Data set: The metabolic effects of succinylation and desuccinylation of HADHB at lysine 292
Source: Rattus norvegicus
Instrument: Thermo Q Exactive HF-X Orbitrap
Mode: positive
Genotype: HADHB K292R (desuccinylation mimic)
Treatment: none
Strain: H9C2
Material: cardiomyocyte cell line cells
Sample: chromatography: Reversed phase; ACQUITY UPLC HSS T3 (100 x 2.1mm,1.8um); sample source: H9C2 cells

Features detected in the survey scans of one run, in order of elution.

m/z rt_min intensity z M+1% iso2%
139.4973 1.92 1.0e6 - - -
529.2684 1.92 8.6e5 - - -
217.1593 1.92 6.4e5 - - -
229.3937 1.92 5.5e5 - - -
208.7896 1.93 1.7e6 - - -
261.1445 1.93 1.2e6 - - -
312.6804 1.93 1.0e6 - - -
483.9922 1.93 8.6e5 - - -
188.0989 1.93 8.4e5 - - -
629.9410 1.93 6.8e5 - - -
478.7871 1.93 6.3e5 - - -
152.0706 1.93 6.1e5 - - -
111.5413 1.93 5.9e5 - - -
223.1072 1.93 5.6e5 - - -
100.0760 1.94 7.9e6 1 6 -
396.0905 1.94 7.7e6 1 17 10
201.0890 1.94 1.2e6 - - -
371.3157 1.94 7.9e5 - - -
200.1729 1.94 5.6e5 - - -
133.0653 1.94 5.2e5 - - -
534.6154 1.95 1.5e6 3 94 -
521.1351 1.95 6.8e5 - - -
397.1800 1.95 6.1e5 - - -
434.2227 1.97 1.9e6 2 86 -
296.1770 1.97 9.9e5 - - -
234.0799 1.97 7.8e5 - - -
196.0969 1.98 4.3e6 - - -
512.2654 1.98 1.1e6 - - -
124.0758 1.98 7.4e5 - - -
434.4729 1.99 2.1e6 - - -
412.7140 1.99 1.0e6 - - -
294.6651 1.99 9.5e5 - - -
412.4652 1.99 8.5e5 - - -
167.0704 1.99 5.5e5 - - -
212.1497 2.00 1.9e6 - - -
307.5143 2.00 1.5e6 - - -
354.0778 2.00 9.6e5 - - -
341.8446 2.00 9.5e5 3 56 -
339.5142 2.00 9.5e5 - - -
688.1538 2.00 7.1e5 - - -
315.0642 2.00 6.5e5 - - -
233.0785 2.02 1.3e6 - - -
230.6423 2.02 1.2e6 - - -
244.8196 2.02 1.2e6 - - -
224.6317 2.02 1.0e6 - - -
258.0749 2.02 9.0e5 - - -
460.1941 2.02 8.6e5 - - -
245.0962 2.02 6.9e5 - - -
155.9938 2.02 6.5e5 - - -
339.0563 2.03 8.6e6 2 23 -
202.1078 2.03 6.6e6 1 9 -
184.0970 2.03 3.4e6 - - -
194.0379 2.03 2.5e6 - - -
232.1541 2.03 2.1e6 - - -
178.5489 2.03 2.0e6 - - -
305.1831 2.03 1.7e6 - - -
170.5625 2.03 1.4e6 - - -
461.2101 2.03 1.2e6 - - -
158.0354 2.03 1.2e6 - - -
205.0091 2.03 1.1e6 - - -
677.0974 2.03 1.0e6 - - -
223.0963 2.03 5.4e5 - - -
392.2098 2.04 4.0e6 2 43 -
223.6339 2.04 9.6e5 - - -
429.2418 2.04 9.3e5 - - -
255.2322 2.04 7.1e5 - - -
264.0815 2.04 6.8e5 - - -
89.0090 2.04 5.8e5 - - -
340.0564 2.05 1.7e6 - - -
206.1332 2.05 1.6e6 - - -
332.9323 2.05 7.8e5 - - -
118.0471 2.05 7.3e5 - - -
95.0691 2.05 6.2e5 - - -
197.1536 2.05 5.4e5 - - -
88.5097 2.05 5.1e5 - - -
171.0640 2.07 6.8e5 - - -
365.8254 2.07 6.0e5 - - -
187.0948 2.08 1.0e6 - - -
115.0949 2.08 1.0e6 - - -
271.1369 2.08 8.6e5 - - -
247.1289 2.08 6.8e5 - - -
90.0748 2.08 5.8e5 - - -
233.1502 2.09 1.2e6 - - -
309.6639 2.09 1.2e6 - - -
407.2279 2.09 1.1e6 - - -
186.4674 2.09 1.0e6 - - -
389.7322 2.09 5.3e5 - - -
150.0918 2.09 5.2e5 - - -
316.8350 2.10 2.7e6 3 53 -
260.1571 2.10 1.4e6 - - -
307.5084 2.10 1.0e6 - - -
75.0576 2.10 7.7e5 - - -
390.2174 2.10 7.2e5 - - -
150.1277 2.10 6.8e5 - - -
80.9485 2.10 6.2e5 - - -
274.0919 2.12 2.3e6 - - -
391.2320 2.12 2.3e6 2 43 -
504.2644 2.12 2.0e6 2 75 -
292.1024 2.12 1.5e6 - - -
279.1963 2.12 1.4e6 - - -
